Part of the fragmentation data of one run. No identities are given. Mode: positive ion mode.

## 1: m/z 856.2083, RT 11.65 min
DOMINANT (above 70% of base peak): [856.2076]
MINOR (10-30%): [299.0619; 301.0571; 355.0708; 356.0684; 357.0688]
TRACE (below 10%): [300.0614; 358.0672; 359.0273; 361.0289]

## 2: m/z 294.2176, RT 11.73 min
DOMINANT (above 70% of base peak): [249.1608]
MAJOR (30-70%): [221.1654; 247.1423; 294.2155]
MINOR (10-30%): [125.0704; 137.0704; 193.1291; 237.1198; 248.1457; 250.1595]

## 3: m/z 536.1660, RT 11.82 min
DOMINANT (above 70% of base peak): [299.0623]
MINOR (10-30%): [167.0557; 239.0972; 281.0501; 282.2797; 300.0621; 301.0577; 344.9766; 359.0309; 415.0395]

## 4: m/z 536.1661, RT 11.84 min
DOMINANT (above 70% of base peak): [299.0612]
MAJOR (30-70%): [167.0543]
MINOR (10-30%): [225.0453; 239.0951; 281.0544; 300.0608; 301.0609; 344.9741; 359.0288; 415.0371]

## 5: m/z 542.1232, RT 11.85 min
DOMINANT (above 70% of base peak): [542.1199]
MINOR (10-30%): [301.0558]
TRACE (below 10%): [167.0567; 169.0541; 284.0360; 299.0563; 300.0681; 302.0716; 303.0560; 346.9786]

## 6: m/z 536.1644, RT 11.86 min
DOMINANT (above 70% of base peak): [299.0614]
MAJOR (30-70%): [167.0561]
MINOR (10-30%): [225.0443; 281.0520; 300.0633; 301.0578; 344.9762; 415.0367]
TRACE (below 10%): [239.0940; 359.0291]

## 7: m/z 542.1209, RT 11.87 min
DOMINANT (above 70% of base peak): [542.1223]
MINOR (10-30%): [167.0567; 301.0588]
TRACE (below 10%): [240.0979; 256.2617; 285.0537; 299.0587; 300.0586; 302.0616; 303.0671]

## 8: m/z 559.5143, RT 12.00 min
DOMINANT (above 70% of base peak): [559.5156]
TRACE (below 10%): [123.0399; 204.0588; 237.1198; 246.9783; 285.1132; 347.1550; 364.8349]

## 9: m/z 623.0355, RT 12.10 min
DOMINANT (above 70% of base peak): [540.0049; 623.0305]
MAJOR (30-70%): [475.9909; 477.9872]
MINOR (10-30%): [269.9317; 289.9505; 393.9693; 415.9708; 455.9831; 558.0184]

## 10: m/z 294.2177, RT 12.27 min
DOMINANT (above 70% of base peak): [249.1621]
MAJOR (30-70%): [294.2173]
MINOR (10-30%): [134.0964; 137.0700; 191.1118; 193.1351; 221.1654; 237.1242; 248.1528; 292.2042]

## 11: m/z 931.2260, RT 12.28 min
DOMINANT (above 70% of base peak): [929.2206; 931.2268]
MINOR (10-30%): [299.0660; 356.0641; 357.0672; 373.0776]
TRACE (below 10%): [221.0898; 361.0311; 375.0826; 728.9973]

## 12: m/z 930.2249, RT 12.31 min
DOMINANT (above 70% of base peak): [930.2286]
MAJOR (30-70%): [355.0696]
MINOR (10-30%): [223.0643; 299.0614; 356.0712; 357.0705; 358.0703; 360.0321; 361.0290; 371.0980]

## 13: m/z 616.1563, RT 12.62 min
DOMINANT (above 70% of base peak): [357.0683; 358.0696]
MAJOR (30-70%): [167.0549; 239.0941; 240.0941; 241.0915; 287.0092; 300.0609; 301.0615; 356.0717]

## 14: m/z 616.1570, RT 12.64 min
DOMINANT (above 70% of base peak): [241.0929; 287.0064; 357.0682; 358.0706]
MAJOR (30-70%): [167.0540; 239.0950; 240.0957; 299.0604; 300.0623; 301.0573]

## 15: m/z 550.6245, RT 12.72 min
DOMINANT (above 70% of base peak): [550.6279]
TRACE (below 10%): [132.9893; 218.0859; 219.0204; 225.1231; 233.0834; 262.0662; 352.2033; 435.7488; 548.1300]

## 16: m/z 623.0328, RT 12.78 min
DOMINANT (above 70% of base peak): [540.0073; 623.0306]
MAJOR (30-70%): [393.9732; 415.9747; 475.9964; 558.0098]
MINOR (10-30%): [160.0338; 291.9380; 455.9860; 477.9906]

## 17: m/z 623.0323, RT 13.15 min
DOMINANT (above 70% of base peak): [540.0079; 623.0329]
MAJOR (30-70%): [477.9913]
MINOR (10-30%): [331.9519; 393.9689; 413.9769; 415.9741; 455.9901; 475.9889; 558.0170]

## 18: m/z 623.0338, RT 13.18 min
DOMINANT (above 70% of base peak): [540.0059; 623.0333]
MAJOR (30-70%): [477.9892]
MINOR (10-30%): [393.9722; 413.9753; 415.9776; 455.9864; 475.9912; 541.0156; 558.0153]

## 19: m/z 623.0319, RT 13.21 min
DOMINANT (above 70% of base peak): [540.0063; 623.0302]
MAJOR (30-70%): [477.9882]
MINOR (10-30%): [393.9713; 413.9756; 415.9730; 455.9885; 475.9947; 541.0058; 558.0164]

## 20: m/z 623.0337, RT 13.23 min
DOMINANT (above 70% of base peak): [540.0045; 623.0296]
MAJOR (30-70%): [477.9890]
MINOR (10-30%): [331.9533; 393.9691; 413.9770; 415.9713; 455.9852; 475.9925; 558.0169]

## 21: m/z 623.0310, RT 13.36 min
DOMINANT (above 70% of base peak): [540.0059; 623.0327]
MAJOR (30-70%): [477.9902; 558.0172]
MINOR (10-30%): [331.9548; 393.9708; 413.9771; 415.9728; 455.9879; 475.9933]

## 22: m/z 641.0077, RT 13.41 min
DOMINANT (above 70% of base peak): [602.0222]
MAJOR (30-70%): [622.0204]
MINOR (10-30%): [163.0056; 250.9347; 342.3057; 391.2185; 469.3870; 540.0328; 560.7946; 641.0085]

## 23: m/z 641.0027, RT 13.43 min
DOMINANT (above 70% of base peak): [602.0212; 622.0435]
MAJOR (30-70%): [505.7461]
MINOR (10-30%): [164.0664; 328.1268; 383.9691; 399.9966; 491.6975; 583.0211; 603.0231]

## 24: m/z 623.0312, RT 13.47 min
DOMINANT (above 70% of base peak): [540.0048; 623.0309]
MAJOR (30-70%): [477.9871; 558.0148]
MINOR (10-30%): [331.9525; 393.9691; 413.9747; 415.9701; 455.9860; 475.9916]

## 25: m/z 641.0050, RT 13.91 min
DOMINANT (above 70% of base peak): [602.0239]
MAJOR (30-70%): [582.0181; 603.0250]
MINOR (10-30%): [136.0671; 451.4651; 498.8775; 529.0200; 622.0212; 632.2839; 640.9993]

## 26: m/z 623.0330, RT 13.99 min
DOMINANT (above 70% of base peak): [540.0065; 623.0311]
MAJOR (30-70%): [477.9902; 558.0171]
MINOR (10-30%): [393.9702; 413.9771; 415.9732; 455.9883; 475.9940; 541.0090]

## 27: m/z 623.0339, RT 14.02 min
DOMINANT (above 70% of base peak): [540.0112; 623.0410]
MAJOR (30-70%): [477.9928; 558.0212]
MINOR (10-30%): [331.9551; 393.9724; 413.9795; 415.9734; 455.9911; 475.9969]

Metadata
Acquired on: maXis
Method: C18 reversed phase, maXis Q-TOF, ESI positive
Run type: blank
Study: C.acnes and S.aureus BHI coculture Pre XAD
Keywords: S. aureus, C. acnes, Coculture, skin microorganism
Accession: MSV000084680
